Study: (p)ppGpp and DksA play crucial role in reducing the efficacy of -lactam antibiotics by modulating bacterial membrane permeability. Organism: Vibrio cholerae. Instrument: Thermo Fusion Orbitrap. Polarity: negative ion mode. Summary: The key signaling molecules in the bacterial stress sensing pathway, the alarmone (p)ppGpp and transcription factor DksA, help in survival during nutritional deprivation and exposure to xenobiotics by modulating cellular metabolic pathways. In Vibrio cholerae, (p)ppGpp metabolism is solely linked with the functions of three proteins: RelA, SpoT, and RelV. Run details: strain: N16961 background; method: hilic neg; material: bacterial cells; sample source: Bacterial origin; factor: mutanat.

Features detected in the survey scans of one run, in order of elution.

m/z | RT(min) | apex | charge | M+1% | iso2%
140.0352 | 9.24 | 5.2e3 | - | - | -
127.0763 | 9.24 | 4.7e3 | - | - | -
318.8644 | 9.27 | 8.0e3 | - | - | -
280.9085 | 9.27 | 5.2e3 | - | - | -
112.0231 | 9.27 | 4.8e3 | - | - | -
466.8702 | 9.30 | 1.1e4 | - | - | -
162.9398 | 9.30 | 5.1e3 | - | - | -
228.8481 | 9.33 | 9.8e3 | - | - | -
111.0086 | 9.33 | 5.3e3 | - | - | -
158.1266 | 9.33 | 4.6e3 | - | - | -
108.0211 | 9.33 | 4.4e3 | - | - | -
325.1845 | 9.36 | 2.4e4 | - | - | -
236.8613 | 9.36 | 1.1e4 | - | - | -
116.9594 | 9.36 | 9.9e3 | - | - | -
530.8501 | 9.36 | 6.7e3 | - | - | -
264.9136 | 9.36 | 5.4e3 | - | - | -
662.7675 | 9.36 | 4.8e3 | - | - | -
382.8865 | 9.36 | 4.7e3 | - | - | -
117.9546 | 9.36 | 4.4e3 | - | - | -
492.7714 | 9.39 | 5.3e3 | - | - | -
482.7610 | 9.39 | 5.2e3 | - | - | -
352.2131 | 9.39 | 4.7e3 | - | - | -
87.0449 | 9.42 | 6.3e3 | - | - | -
390.2945 | 9.42 | 5.2e3 | - | - | -
654.8636 | 9.42 | 4.8e3 | - | - | -
312.8488 | 9.48 | 7.5e3 | - | - | -
223.0824 | 9.48 | 6.2e3 | - | - | -
526.8343 | 9.48 | 4.5e3 | - | - | -
524.7717 | 9.51 | 7.6e3 | - | - | -
428.7918 | 9.51 | 7.5e3 | - | - | -
155.0461 | 9.51 | 4.8e3 | - | - | -
167.0713 | 9.51 | 4.7e3 | - | - | -
130.0872 | 9.54 | 1.7e4 | - | - | -
176.8433 | 9.54 | 1.6e4 | - | - | -
134.9444 | 9.54 | 6.3e3 | - | - | -
410.8264 | 9.54 | 5.0e3 | - | - | -
404.8124 | 9.54 | 4.5e3 | - | - | -
110.8988 | 9.57 | 4.1e4 | - | - | -
352.8619 | 9.57 | 2.6e4 | - | - | -
400.7579 | 9.57 | 6.0e3 | - | - | -
420.7213 | 9.57 | 4.6e3 | - | - | -
87.0198 | 9.57 | 4.5e3 | - | - | -
304.7779 | 9.57 | 4.4e3 | - | - | -
312.1723 | 9.60 | 7.2e3 | - | - | -
384.7839 | 9.60 | 5.5e3 | - | - | -
225.1861 | 9.60 | 4.5e3 | - | - | -
128.0352 | 9.63 | 1.7e4 | - | - | -
670.8378 | 9.63 | 6.8e3 | - | - | -
474.8834 | 9.66 | 1.3e4 | - | - | -
222.7908 | 9.66 | 5.7e3 | - | - | -
320.8042 | 9.66 | 4.8e3 | - | - | -
412.9574 | 9.66 | 4.5e3 | - | - | -
310.7939 | 9.66 | 4.4e3 | - | - | -
142.0201 | 9.68 | 2.6e4 | - | - | -
588.7512 | 9.68 | 7.2e3 | - | - | -
265.1481 | 9.68 | 5.8e3 | - | - | -
295.9066 | 9.68 | 4.8e3 | - | - | -
428.8569 | 9.71 | 6.3e3 | - | - | -
322.7442 | 9.71 | 5.0e3 | - | - | -
566.7043 | 9.74 | 4.8e3 | - | - | -
352.9971 | 9.74 | 4.6e3 | - | - | -
279.2332 | 9.77 | 6.7e3 | - | - | -
271.2280 | 9.77 | 4.7e3 | - | - | -
122.0358 | 9.80 | 5.6e3 | - | - | -
157.0514 | 9.80 | 5.2e3 | - | - | -
506.7481 | 9.80 | 5.0e3 | - | - | -
132.0202 | 9.80 | 4.8e3 | - | - | -
518.6982 | 9.80 | 4.5e3 | - | - | -
548.8158 | 9.83 | 1.3e4 | - | - | -
648.7910 | 9.83 | 6.3e3 | - | - | -
396.8578 | 9.83 | 4.9e3 | - | - | -
490.7741 | 9.86 | 6.0e3 | - | - | -
346.9283 | 9.86 | 5.8e3 | - | - | -
354.8411 | 9.86 | 4.9e3 | - | - | -
129.0556 | 9.92 | 3.4e4 | - | - | -
220.7929 | 9.92 | 6.4e3 | - | - | -
338.8935 | 9.92 | 4.7e3 | - | - | -
120.9276 | 9.92 | 4.6e3 | - | - | -
125.8996 | 9.92 | 4.4e3 | - | - | -
336.9712 | 9.95 | 5.3e3 | - | - | -
468.7271 | 9.98 | 4.6e3 | - | - | -
550.7955 | 9.98 | 4.4e3 | - | - | -
221.0667 | 10.01 | 5.5e3 | - | - | -
157.0517 | 10.01 | 4.6e3 | - | - | -
452.8364 | 10.04 | 8.9e3 | - | - | -
566.7698 | 10.04 | 4.8e3 | - | - | -
158.9700 | 10.07 | 3.7e4 | - | - | -
133.9496 | 10.07 | 5.5e3 | - | - | -
406.9495 | 10.13 | 4.5e3 | - | - | -
492.7719 | 10.13 | 4.5e3 | - | - | -
352.2131 | 10.13 | 4.4e3 | - | - | -
564.7900 | 10.16 | 1.1e4 | - | - | -
224.7905 | 10.16 | 4.8e3 | - | - | -
213.1860 | 10.19 | 5.5e3 | - | - | -
157.0519 | 10.19 | 5.3e3 | - | - | -
622.7495 | 10.21 | 5.5e3 | - | - | -
404.7472 | 10.21 | 4.7e3 | - | - | -
125.8995 | 10.21 | 4.4e3 | - | - | -
476.8626 | 10.24 | 5.1e3 | - | - | -
140.0351 | 10.24 | 5.0e3 | - | - | -
